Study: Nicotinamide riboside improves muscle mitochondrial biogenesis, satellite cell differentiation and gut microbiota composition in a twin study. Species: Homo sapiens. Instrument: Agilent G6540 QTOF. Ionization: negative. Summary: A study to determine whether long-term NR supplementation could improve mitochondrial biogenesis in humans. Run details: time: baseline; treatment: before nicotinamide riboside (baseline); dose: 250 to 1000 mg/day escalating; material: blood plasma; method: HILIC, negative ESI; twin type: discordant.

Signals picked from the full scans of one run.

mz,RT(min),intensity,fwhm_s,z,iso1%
380.997,0.12,1.9e3,9,-,-
752.997,0.13,1.8e3,5,-,-
250.995,0.13,1.8e3,5,-,-
178.995,0.13,1.2e3,4,-,-
649.000,0.14,1.8e3,6,-,-
236.983,0.14,1.4e3,9,-,-
252.988,0.15,1.6e3,7,-,-
282.999,0.16,1.3e3,7,-,-
246.983,0.17,1.7e3,7,-,-
1059.005,0.17,1.2e3,8,-,-
366.991,0.20,2.0e3,15,-,-
793.005,0.20,1.6e3,4,-,-
224.996,0.20,1.2e3,4,-,-
768.991,0.21,1.7e3,5,-,-
777.007,0.21,1.5e3,7,-,-
932.994,0.21,1.2e3,5,-,-
380.990,0.22,1.8e3,10,-,-
889.000,0.22,1.7e3,19,-,-
212.994,0.22,1.5e3,5,-,-
977.007,0.22,1.2e3,12,-,-
252.991,0.23,1.7e3,4,-,-
204.992,0.24,1.2e3,20,-,-
370.991,0.25,2.0e3,6,-,-
446.996,0.26,2.0e3,6,-,-
272.996,0.26,1.6e3,8,-,-
875.002,0.26,1.6e3,9,-,-
260.995,0.27,1.3e3,13,-,-
1041.002,0.27,1.2e3,10,-,-
414.990,0.28,1.7e3,4,-,-
1059.010,0.28,1.3e3,12,-,-
765.001,0.29,2.0e3,10,-,-
981.009,0.29,1.2e3,12,-,-
286.984,0.30,2.0e3,9,-,-
528.994,0.30,2.0e3,4,-,-
226.991,0.30,2.0e3,7,-,-
240.989,0.30,1.8e3,6,-,-
208.986,0.30,1.4e3,11,-,-
238.995,0.30,1.2e3,7,-,-
252.983,0.31,1.4e3,6,-,-
234.984,0.32,1.4e3,13,-,-
248.997,0.32,1.2e3,8,-,-
212.980,0.32,1.2e3,7,-,-
316.990,0.33,2.0e3,10,-,-
1049.010,0.33,1.2e3,8,-,-
310.991,0.35,1.3e3,6,-,-
272.994,0.36,1.5e3,6,-,-
236.983,0.37,1.8e3,6,-,-
963.002,0.38,1.4e3,13,-,-
310.994,0.44,2.1e3,31,-,-
983.005,0.44,1.6e3,45,-,-
919.003,0.45,1.9e3,24,-,-
963.004,0.45,1.6e3,28,-,-
248.995,0.45,1.6e3,22,-,-
246.989,0.45,1.5e3,4,-,-
200.998,0.45,1.4e3,16,-,-
909.007,0.46,2.0e3,13,-,-
190.994,0.46,1.9e3,16,-,-
969.004,0.46,1.8e3,26,-,-
209.004,0.46,1.7e3,5,-,-
975.004,0.46,1.6e3,28,-,-
208.985,0.46,1.6e3,8,-,-
1007.006,0.46,1.4e3,49,-,-
801.002,0.47,2.1e3,35,-,-
727.000,0.47,2.1e3,42,-,-
811.003,0.47,2.1e3,54,-,-
777.002,0.47,2.1e3,62,-,-
835.004,0.47,2.0e3,27,-,-
881.002,0.47,1.9e3,44,-,-
943.006,0.47,1.8e3,7,-,-
270.983,0.47,1.8e3,9,-,-
937.003,0.47,1.7e3,23,-,-
889.003,0.47,1.7e3,36,-,-
1013.007,0.47,1.7e3,10,-,-
941.004,0.47,1.6e3,62,-,-
923.002,0.47,1.5e3,34,-,-
271.000,0.47,1.5e3,10,-,-
789.003,0.48,2.0e3,49,-,-
901.005,0.48,1.9e3,21,-,-
875.003,0.48,1.9e3,34,-,-
260.996,0.48,1.7e3,16,-,-
981.002,0.48,1.6e3,54,-,-
1043.006,0.48,1.6e3,21,-,-
979.000,0.48,1.4e3,4,-,-
1051.006,0.48,1.3e3,24,-,-
1083.005,0.48,1.3e3,19,-,-
819.001,0.49,2.1e3,44,-,-
897.004,0.49,1.8e3,63,-,-
1049.006,0.49,1.3e3,25,-,-
653.301,0.50,2.1e3,4,-,-
1121.011,0.50,1.3e3,4,-,-
1101.006,0.50,1.2e3,16,-,-
1039.007,0.51,1.6e3,21,-,-
1109.010,0.51,1.3e3,15,-,-
330.997,0.52,1.4e3,5,-,-
1127.011,0.52,1.2e3,26,-,-
771.006,0.53,1.9e3,8,-,-
578.993,0.56,1.9e3,7,-,-
254.993,0.56,1.4e3,6,-,-
236.980,0.61,1.5e3,8,-,-
1033.993,0.62,1.3e3,9,-,-
